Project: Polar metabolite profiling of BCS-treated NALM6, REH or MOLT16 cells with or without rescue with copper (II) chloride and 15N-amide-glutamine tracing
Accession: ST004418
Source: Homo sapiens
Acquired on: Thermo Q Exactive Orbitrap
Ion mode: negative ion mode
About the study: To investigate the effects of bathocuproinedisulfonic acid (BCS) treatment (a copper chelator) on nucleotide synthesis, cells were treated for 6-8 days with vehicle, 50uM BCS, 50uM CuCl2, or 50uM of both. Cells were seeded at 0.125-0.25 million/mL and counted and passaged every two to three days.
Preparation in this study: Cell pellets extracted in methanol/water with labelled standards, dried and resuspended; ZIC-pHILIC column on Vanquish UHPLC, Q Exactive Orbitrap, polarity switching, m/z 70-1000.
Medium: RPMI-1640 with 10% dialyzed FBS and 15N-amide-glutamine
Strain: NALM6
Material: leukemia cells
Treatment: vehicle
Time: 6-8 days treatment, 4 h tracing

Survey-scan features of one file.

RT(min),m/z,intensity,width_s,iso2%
10.48,229.987,1.9e5,7,-
10.48,396.970,1.9e5,3,-
10.48,183.008,1.9e5,7,-
10.48,135.947,1.6e5,24,-
10.48,202.037,1.5e5,9,-
10.48,142.016,1.4e5,22,-
10.51,129.027,3.4e5,18,-
10.51,171.140,1.7e5,45,-
10.51,139.053,1.4e5,21,-
10.53,174.018,1.2e6,4,-
10.53,166.016,2.4e5,19,-
10.55,306.986,9.7e5,3,-
10.55,364.992,3.8e5,3,-
10.55,259.985,2.8e5,3,-
10.55,602.989,2.1e5,3,-
10.56,426.955,2.1e6,6,-
10.56,422.027,1.9e6,6,-
10.56,399.042,1.4e6,4,-
10.56,408.032,1.1e6,4,-
10.56,76.012,2.9e5,16,-
10.56,428.951,2.2e5,3,-
10.56,191.030,2.2e5,11,-
10.56,438.983,2.0e5,4,-
10.56,126.021,1.9e5,52,-
10.56,294.994,1.5e5,3,-
10.56,229.013,1.4e5,17,-
10.56,168.032,1.4e5,28,-
10.58,453.994,4.1e5,9,-
10.58,437.019,1.4e6,4,-
10.58,228.997,8.0e5,15,-
10.58,421.025,5.6e5,3,-
10.58,459.001,4.0e5,3,-
10.58,261.110,2.3e5,10,-
10.58,141.021,2.2e5,30,-
10.58,175.018,1.3e5,9,-
10.60,364.992,1.9e5,3,-
10.61,129.016,1.6e5,9,-
10.63,200.975,2.1e5,12,-
10.63,259.023,2.0e5,9,-
10.65,333.060,3.6e5,9,-
10.66,306.986,1.9e6,3,11
10.66,100.041,1.2e6,25,-
10.66,364.991,6.7e5,4,-
10.66,201.005,6.1e5,15,-
10.66,138.987,5.0e5,6,-
10.66,106.997,3.8e5,24,-
10.66,116.037,3.8e5,34,-
10.66,229.987,3.2e5,5,-
10.66,305.052,2.7e5,12,-
10.66,274.001,2.3e5,6,-
10.66,175.018,2.2e5,9,-
10.66,428.950,2.1e5,3,-
10.66,135.058,1.5e5,11,-
10.66,217.036,1.4e5,14,-
10.66,123.058,1.3e5,21,-
10.68,323.063,3.3e5,15,-
10.68,88.988,4.1e5,40,-
10.71,255.234,9.5e5,3,-
10.71,306.986,8.9e5,3,-
10.71,283.265,4.0e5,3,-
10.71,259.985,1.8e5,3,-
10.71,205.000,1.5e5,15,-
10.73,96.970,2.5e6,7,-
10.73,127.005,1.9e6,10,-
10.73,220.148,5.8e5,5,-
10.73,369.032,3.0e5,12,-
10.73,116.985,1.7e5,12,-
10.73,277.145,1.4e5,3,-
10.78,257.982,1.9e6,3,15
10.78,395.969,1.0e6,3,-
10.78,396.961,5.4e5,3,-
10.78,364.992,5.3e5,3,-
10.78,351.057,1.4e5,3,-
10.78,161.047,6.5e5,7,-
10.78,98.025,3.9e5,98,-
10.78,335.044,3.3e5,3,-
10.78,363.038,3.0e5,3,-
10.78,78.959,2.5e5,10,-
10.78,172.959,2.4e5,18,-
10.78,198.987,2.4e5,9,-
10.78,458.903,2.1e5,3,-
10.78,125.026,1.9e5,25,-
10.78,409.099,1.9e5,7,-
10.78,351.029,1.5e5,3,-
10.78,293.052,1.4e5,15,-
10.78,286.920,1.3e5,3,-
10.78,166.056,1.3e5,7,-
10.78,453.090,1.3e5,14,-
10.78,129.026,1.3e5,4,-
10.83,229.987,2.2e6,3,-
10.83,348.026,2.1e6,3,-
10.83,274.026,1.9e6,3,-
10.83,376.021,1.8e6,3,-
10.83,124.000,1.8e6,7,-
10.83,392.017,1.8e6,3,-
10.83,152.990,1.7e6,6,-
10.83,276.988,1.7e6,4,-
10.83,362.006,1.6e6,3,-
10.83,394.032,1.6e6,3,-
10.83,182.011,1.6e6,10,-
10.83,350.042,1.3e6,3,-
10.83,364.991,1.3e6,3,-
10.83,332.032,1.3e6,3,-
10.83,361.023,1.2e6,3,-
10.83,365.037,1.2e6,4,-
10.83,247.027,1.2e6,3,-
10.83,305.033,1.1e6,3,-
10.83,426.938,1.1e6,4,-
10.83,332.063,9.5e5,4,-
10.83,578.960,9.5e5,3,-
10.83,350.976,8.3e5,4,-
10.83,317.033,8.2e5,3,-
10.83,410.960,8.1e5,4,-
10.83,122.993,7.8e5,6,-
10.83,277.944,6.2e5,4,-
10.83,229.978,6.1e5,3,-
10.83,275.980,6.0e5,3,-
10.83,379.033,5.8e5,3,-
10.83,110.993,5.5e5,6,-
10.83,198.996,5.1e5,7,-
10.83,154.982,5.0e5,6,-
10.83,159.012,4.8e5,6,-
10.83,213.983,4.7e5,16,-
10.83,359.007,4.7e5,3,-
10.83,192.053,4.6e5,12,-
10.83,321.028,4.6e5,3,-
10.83,168.992,4.5e5,6,-
10.83,315.017,4.0e5,4,-
10.83,381.982,3.8e5,4,-
10.83,458.903,3.7e5,3,-
10.83,335.043,3.6e5,3,-
10.83,185.988,3.6e5,6,-
10.83,277.038,3.2e5,3,-
10.83,389.018,3.1e5,3,-
10.83,365.018,3.1e5,3,-
10.83,236.989,2.8e5,3,-
10.83,422.040,2.8e5,4,-
10.83,360.026,2.5e5,9,-
10.83,373.022,2.3e5,4,-
10.83,261.043,2.3e5,4,-
10.83,238.979,2.3e5,3,-
10.83,406.044,2.2e5,3,-
10.83,427.958,2.2e5,3,-
10.83,352.982,2.2e5,3,-
10.83,168.014,2.1e5,39,-
10.83,321.047,2.1e5,12,-
10.83,465.089,2.0e5,4,-
10.83,350.074,1.9e5,3,-
10.83,304.037,1.9e5,4,-
10.83,316.036,1.9e5,3,-
10.83,365.053,1.9e5,6,-
10.83,410.988,1.8e5,3,-
10.83,291.017,1.8e5,4,-
10.83,129.032,1.8e5,33,-
10.83,366.998,1.8e5,4,-
10.83,159.031,1.7e5,7,-
10.83,125.008,1.7e5,6,-
10.83,356.063,1.7e5,3,-
10.83,374.018,1.7e5,4,-
10.83,382.966,1.6e5,4,-
10.83,108.005,1.6e5,6,-
10.83,481.979,1.5e5,3,-
10.83,174.948,1.5e5,7,-
10.83,378.037,1.5e5,4,-
10.83,460.901,1.4e5,4,-
10.83,304.068,1.4e5,4,-
10.83,480.983,1.3e5,6,-
10.83,245.031,1.3e5,3,-
10.83,289.038,1.3e5,4,-
10.83,335.017,1.3e5,4,-
10.83,347.043,1.3e5,4,-
10.83,248.973,1.3e5,6,-
10.86,177.005,2.1e6,12,-
10.86,84.009,2.9e5,9,-
10.86,309.047,2.6e5,3,-
10.86,126.966,1.8e5,13,-
10.86,129.057,1.7e5,48,-
10.86,387.042,1.6e5,12,-
10.86,93.035,1.5e5,54,-
10.86,236.042,1.4e5,4,-
10.88,76.988,2.6e6,7,-
10.88,146.024,1.1e6,16,-
10.88,229.987,8.8e5,3,-
10.88,364.991,5.8e5,3,-
10.88,181.993,5.6e5,6,-
10.88,138.003,4.6e5,6,-
10.88,350.976,2.4e5,3,-
10.88,274.001,2.3e5,4,-
10.88,144.032,2.0e5,18,-
10.88,122.026,1.8e5,43,-
10.88,146.060,1.7e5,4,-
10.88,380.986,1.3e5,3,-
10.91,128.013,8.8e5,13,-
10.91,144.008,8.3e5,13,-
10.91,125.998,2.7e5,13,-
10.91,112.018,2.2e5,13,-
10.93,393.013,1.7e6,3,-
10.93,259.058,8.1e5,6,-
10.93,170.995,7.6e5,6,-
10.93,395.028,6.4e5,3,-
10.93,392.017,4.5e5,3,-
10.93,115.078,2.4e5,48,-
10.93,389.018,1.6e5,6,-
10.96,128.037,1.2e6,18,-
10.96,137.026,1.3e5,43,-
10.98,306.986,2.5e6,4,9
10.98,364.991,3.7e5,4,-
10.98,410.961,3.2e5,3,-
10.98,276.988,2.9e5,3,-
10.98,332.063,2.4e5,4,-
10.98,322.981,2.2e5,6,-
10.98,229.977,1.6e5,3,-
10.98,229.987,4.2e5,4,-
10.98,138.003,3.4e5,6,-
10.98,181.993,3.2e5,6,-
10.98,602.988,2.6e5,4,-
10.98,152.037,2.1e5,52,-
10.98,129.094,1.8e5,37,-
10.98,274.001,1.6e5,4,-
10.98,392.036,1.5e5,4,-
10.98,139.053,1.3e5,18,-
11.01,136.035,1.6e6,6,-
11.01,138.987,9.1e5,4,-
11.01,103.004,8.5e5,25,-
11.01,220.148,6.6e5,6,-
11.01,155.001,3.6e5,6,-
11.01,379.033,3.5e5,4,-
11.01,394.016,2.4e5,3,-
11.01,108.023,1.5e5,13,-
11.03,85.005,2.1e5,12,-
11.06,415.038,1.9e6,3,-
11.06,72.993,1.1e6,6,-
11.06,135.026,6.7e5,7,-
11.06,134.990,4.1e5,6,-
11.06,228.997,3.5e5,3,-
11.06,135.024,1.8e5,7,-
11.06,157.013,1.7e5,10,-
11.06,735.982,1.3e5,6,-
11.08,566.046,1.4e6,6,-
11.08,263.476,1.3e6,5,-
11.08,264.473,1.1e6,5,-
11.08,529.953,7.8e5,6,13
11.08,527.959,6.8e5,6,-
11.08,437.019,6.3e5,6,-
11.08,426.022,5.7e5,6,-
11.08,428.017,5.2e5,5,-
11.08,506.991,4.7e5,6,-
11.08,565.049,4.7e5,6,-
11.08,282.519,3.6e5,6,-
11.08,559.909,3.3e5,6,-
11.08,392.904,1.9e5,6,-
11.08,438.983,1.4e5,6,-
11.08,279.451,4.3e5,5,-
11.08,280.448,4.0e5,5,-
11.08,561.903,3.4e5,5,-
11.08,134.049,2.0e5,16,-
11.08,767.931,1.5e5,6,-
11.12,257.982,1.6e6,3,-
11.12,306.986,6.2e5,4,-
11.12,259.985,2.4e5,3,-
11.12,391.034,2.3e5,6,-
11.12,364.992,1.9e5,4,-
11.12,259.978,1.3e5,5,-
11.13,220.148,7.4e5,6,-
11.13,226.019,1.7e5,3,-
11.15,74.025,2.4e6,6,-
11.15,72.993,9.2e5,4,-
11.18,191.021,1.9e6,4,-
11.18,137.036,1.3e6,4,-
11.18,100.041,9.5e5,4,-
11.18,135.037,9.1e5,4,-
11.18,135.036,7.3e5,4,-
11.18,76.970,5.6e5,4,-
11.18,135.073,5.4e5,4,-
11.18,152.990,5.3e5,4,-
11.18,228.997,3.8e5,3,-
11.18,106.997,3.6e5,4,-
11.18,95.980,3.5e5,4,-
11.18,135.026,3.4e5,6,-
11.18,128.001,2.7e5,4,-
11.18,96.978,2.7e5,4,-
11.18,73.030,2.6e5,6,-
11.18,265.471,2.2e5,3,-
11.18,509.988,1.5e5,7,-
11.18,282.021,1.5e5,3,-
11.18,102.020,1.3e5,6,-
11.18,122.993,1.3e5,4,-
11.20,423.047,1.7e5,17,-
11.23,220.148,2.3e5,4,-
11.25,257.982,1.6e6,4,16
11.25,395.969,1.1e6,4,-
11.25,306.986,8.0e5,4,-
11.25,396.961,5.3e5,4,-
11.25,364.992,2.2e5,6,-
11.25,415.037,2.3e6,5,4
11.30,407.028,2.2e6,3,-
11.30,379.033,2.0e6,3,-
11.30,351.038,2.0e6,3,-
11.30,456.994,1.6e6,3,8
11.30,425.039,1.4e6,3,-
11.30,306.986,1.3e6,3,-
11.30,124.000,1.2e6,8,-
11.30,279.053,1.1e6,3,6
11.30,437.019,9.4e5,6,-
11.30,307.048,9.4e5,3,25
11.30,261.949,8.8e5,3,-
11.30,302.052,7.9e5,3,-
11.30,392.017,6.9e5,3,-
11.30,391.033,6.7e5,3,-
11.30,406.032,5.6e5,3,-
11.30,424.040,5.3e5,3,-
11.30,349.023,5.0e5,4,-
11.30,378.037,4.9e5,3,-
11.30,135.074,4.9e5,8,-
11.30,350.042,4.8e5,3,-
11.30,404.028,4.5e5,3,-
11.30,228.997,4.1e5,6,-
11.30,363.038,4.1e5,3,-
11.30,335.044,3.4e5,3,-
11.30,278.057,3.1e5,5,-
11.30,458.903,2.9e5,5,-
11.30,403.992,2.5e5,4,-
11.30,306.052,2.4e5,5,-
11.30,310.989,2.4e5,6,-
11.30,409.099,2.3e5,3,-
11.30,735.981,2.3e5,6,-
11.30,239.005,2.3e5,3,-
11.30,317.015,2.2e5,6,-
11.30,534.971,2.2e5,5,-
11.30,357.971,2.1e5,3,-
11.30,380.064,2.1e5,6,-
11.30,368.009,2.0e5,3,-
11.30,321.028,2.0e5,5,-
11.30,421.043,2.0e5,6,-
11.30,737.976,1.9e5,6,-
11.30,460.902,1.9e5,5,-
11.30,332.063,1.6e5,6,-
11.30,341.074,1.5e5,3,-
11.30,295.886,1.5e5,5,-
11.30,303.036,1.4e5,6,-
11.30,389.017,1.4e5,6,-
11.30,245.972,1.4e5,3,-
11.30,453.090,1.4e5,5,-
11.30,135.045,1.3e5,6,-
11.33,174.018,5.0e5,5,-
11.33,220.148,2.7e5,3,-
11.35,602.988,3.1e5,6,-
11.35,364.991,2.8e5,3,-
11.35,229.987,1.4e5,5,-
11.35,505.989,2.2e6,3,91
11.35,407.028,1.0e6,3,-
11.35,393.012,9.2e5,2,-
11.35,379.033,8.3e5,3,-
11.35,261.949,8.0e5,2,-
11.35,425.038,7.6e5,3,-
11.35,456.993,5.6e5,3,-
11.35,263.475,5.1e5,3,-
11.35,228.997,5.1e5,3,-
11.35,529.952,4.9e5,3,-
11.35,279.053,4.9e5,4,-
11.35,264.473,4.8e5,3,-
11.35,527.958,4.2e5,4,-
11.35,302.052,3.3e5,3,-
11.35,424.040,2.8e5,4,-
11.35,421.043,2.5e5,3,-
11.35,392.017,2.3e5,6,-
11.35,132.032,2.1e5,8,-
11.35,378.037,1.8e5,3,-
11.35,259.057,1.6e5,3,-
11.35,368.008,1.5e5,3,-
11.35,259.023,1.4e5,3,-
11.38,80.965,1.8e6,14,-
11.43,505.989,1.6e6,5,94
11.43,529.953,3.3e5,4,-
11.43,527.958,3.2e5,5,-
11.43,566.046,1.9e5,3,-
11.43,390.037,1.9e5,3,-
11.43,138.987,2.5e6,6,-
11.43,364.991,2.4e6,3,-
11.43,115.005,1.7e6,6,-
11.43,169.993,1.5e6,6,-
11.43,229.987,1.4e6,3,-
11.43,152.990,1.4e6,6,-
11.43,415.038,1.2e6,5,-
11.43,146.047,8.4e5,6,-
11.43,391.034,7.0e5,3,-
11.43,276.988,6.4e5,3,-
11.43,602.988,6.1e5,3,9
11.43,245.972,5.2e5,3,-
11.43,122.993,5.0e5,6,-
11.43,263.476,4.8e5,3,-
11.43,110.993,4.4e5,6,-
11.43,426.937,4.0e5,3,-
11.43,220.148,3.8e5,5,-
11.43,381.049,3.7e5,3,-
11.43,264.473,3.5e5,5,-
11.43,143.000,3.4e5,18,-
11.43,363.038,3.2e5,6,-
11.43,213.983,3.1e5,6,-
11.43,260.993,3.1e5,3,-
